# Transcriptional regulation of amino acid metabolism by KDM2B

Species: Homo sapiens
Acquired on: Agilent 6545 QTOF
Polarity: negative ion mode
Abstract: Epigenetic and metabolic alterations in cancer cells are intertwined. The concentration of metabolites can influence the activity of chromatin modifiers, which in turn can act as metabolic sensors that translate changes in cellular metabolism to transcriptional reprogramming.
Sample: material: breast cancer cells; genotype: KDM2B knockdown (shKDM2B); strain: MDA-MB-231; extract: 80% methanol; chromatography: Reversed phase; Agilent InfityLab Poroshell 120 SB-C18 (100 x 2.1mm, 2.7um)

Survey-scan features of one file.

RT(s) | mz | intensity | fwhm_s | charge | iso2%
292 | 176.024 | 1.2e5 | 10 | - | -
292 | 287.081 | 4.2e4 | 4 | - | -
292 | 258.146 | 1.9e5 | 4 | - | -
292 | 305.082 | 1.6e5 | 4 | - | -
294 | 236.093 | 1.3e5 | 5 | 1 | -
294 | 360.413 | 4.2e4 | 144 | - | -
294 | 249.020 | 4.0e4 | 26 | - | -
294 | 314.091 | 3.7e4 | 4 | - | -
295 | 182.896 | 6.2e4 | 134 | - | -
295 | 502.252 | 1.8e5 | 4 | 1 | 5
295 | 232.064 | 1.4e5 | 5 | 1 | -
295 | 154.086 | 6.1e4 | 6 | - | -
296 | 382.101 | 8.0e4 | 4 | 1 | -
296 | 189.931 | 5.1e4 | 22 | - | -
298 | 204.017 | 1.2e5 | 6 | - | -
299 | 143.070 | 1.5e5 | 5 | - | -
299 | 187.060 | 1.4e5 | 5 | - | -
299 | 434.214 | 5.2e4 | 4 | 1 | -
300 | 585.327 | 5.5e4 | 4 | 1 | -
300 | 360.142 | 4.3e4 | 4 | - | -
301 | 161.045 | 8.4e4 | 9 | - | -
301 | 349.013 | 3.4e5 | 5 | 1 | 22
301 | 261.042 | 3.1e5 | 7 | - | -
301 | 429.154 | 1.5e5 | 3 | 1 | -
301 | 365.136 | 1.2e5 | 6 | 1 | -
301 | 333.040 | 1.2e5 | 5 | 1 | -
301 | 220.029 | 9.3e4 | 7 | - | -
301 | 190.018 | 9.2e4 | 7 | - | -
301 | 507.097 | 8.8e4 | 3 | 1 | 33
301 | 338.984 | 8.4e4 | 5 | 1 | 34
301 | 103.039 | 8.3e4 | 4 | - | -
301 | 161.025 | 8.1e4 | 18 | - | -
301 | 234.025 | 8.0e4 | 242 | - | -
301 | 301.060 | 7.8e4 | 5 | - | -
301 | 243.044 | 7.0e4 | 4 | 1 | -
301 | 216.038 | 7.0e4 | 7 | - | -
301 | 235.022 | 6.7e4 | 11 | - | -
301 | 209.028 | 6.4e4 | 3 | - | -
301 | 348.005 | 5.8e4 | 5 | - | -
301 | 552.095 | 5.8e4 | 4 | 1 | -
301 | 189.018 | 5.7e4 | 5 | - | -
301 | 142.065 | 4.9e4 | 3 | - | -
301 | 497.069 | 4.8e4 | 4 | 1 | 53
301 | 665.183 | 4.7e4 | 3 | - | -
301 | 179.017 | 4.6e4 | 12 | - | -
301 | 206.032 | 4.1e4 | 6 | - | -
301 | 611.263 | 3.7e4 | 3 | 1 | -
302 | 394.010 | 1.3e5 | 5 | 1 | -
302 | 231.087 | 1.1e5 | 58 | - | -
302 | 248.042 | 5.5e4 | 5 | - | -
302 | 188.021 | 4.8e4 | 33 | - | -
302 | 443.150 | 4.1e4 | 3 | 1 | -
302 | 357.021 | 3.6e4 | 5 | 1 | 17
302 | 287.045 | 4.3e4 | 5 | - | -
304 | 144.034 | 7.3e4 | 27 | - | -
304 | 146.026 | 5.1e4 | 39 | - | -
306 | 364.152 | 8.1e4 | 4 | - | -
306 | 268.083 | 5.6e4 | 4 | - | -
306 | 291.102 | 4.9e4 | 4 | - | -
306 | 189.931 | 4.7e4 | 3 | - | -
306 | 201.801 | 1.1e5 | 75 | - | -
306 | 401.168 | 4.9e4 | 3 | 1 | -
307 | 293.151 | 1.4e5 | 4 | 1 | -
307 | 193.815 | 5.4e4 | 53 | - | -
307 | 265.859 | 4.5e4 | 69 | - | -
307 | 221.851 | 1.8e5 | 16 | - | -
307 | 205.839 | 1.2e5 | 30 | - | -
307 | 185.874 | 4.5e4 | 75 | - | -
308 | 215.868 | 5.5e4 | 60 | - | -
309 | 145.030 | 2.7e5 | 61 | - | -
309 | 229.155 | 2.4e5 | 4 | 1 | -
309 | 174.059 | 4.4e4 | 3 | - | -
312 | 232.064 | 1.3e5 | 10 | - | -
312 | 154.086 | 6.6e4 | 12 | - | -
312 | 220.855 | 4.0e4 | 74 | - | -
312 | 345.178 | 1.4e5 | 3 | 1 | -
312 | 179.841 | 7.5e4 | 74 | - | -
313 | 390.135 | 6.2e4 | 3 | 1 | -
313 | 194.035 | 2.3e5 | 222 | - | -
313 | 176.024 | 1.2e5 | 24 | - | -
314 | 171.011 | 6.2e4 | 4 | - | -
314 | 355.097 | 6.4e4 | 8 | - | -
314 | 208.061 | 3.6e4 | 3 | - | -
315 | 301.096 | 5.1e4 | 4 | - | -
315 | 318.167 | 4.4e4 | 4 | - | -
316 | 504.214 | 4.7e4 | 4 | 1 | -
317 | 223.848 | 1.7e5 | 74 | - | -
317 | 177.844 | 8.7e4 | 74 | - | -
317 | 158.081 | 1.2e5 | 5 | - | -
317 | 228.885 | 6.5e4 | 76 | - | -
317 | 230.882 | 4.8e4 | 76 | - | -
318 | 319.097 | 6.9e4 | 4 | - | -
318 | 127.039 | 4.0e4 | 15 | - | -
319 | 227.103 | 1.6e5 | 5 | 1 | -
319 | 693.725 | 3.6e4 | 4 | 2 | -
319 | 99.044 | 1.6e5 | 4 | - | -
319 | 161.045 | 7.3e4 | 10 | - | -
319 | 143.034 | 6.9e4 | 3 | - | -
320 | 188.932 | 5.9e4 | 32 | - | -
321 | 346.162 | 4.4e4 | 4 | - | -
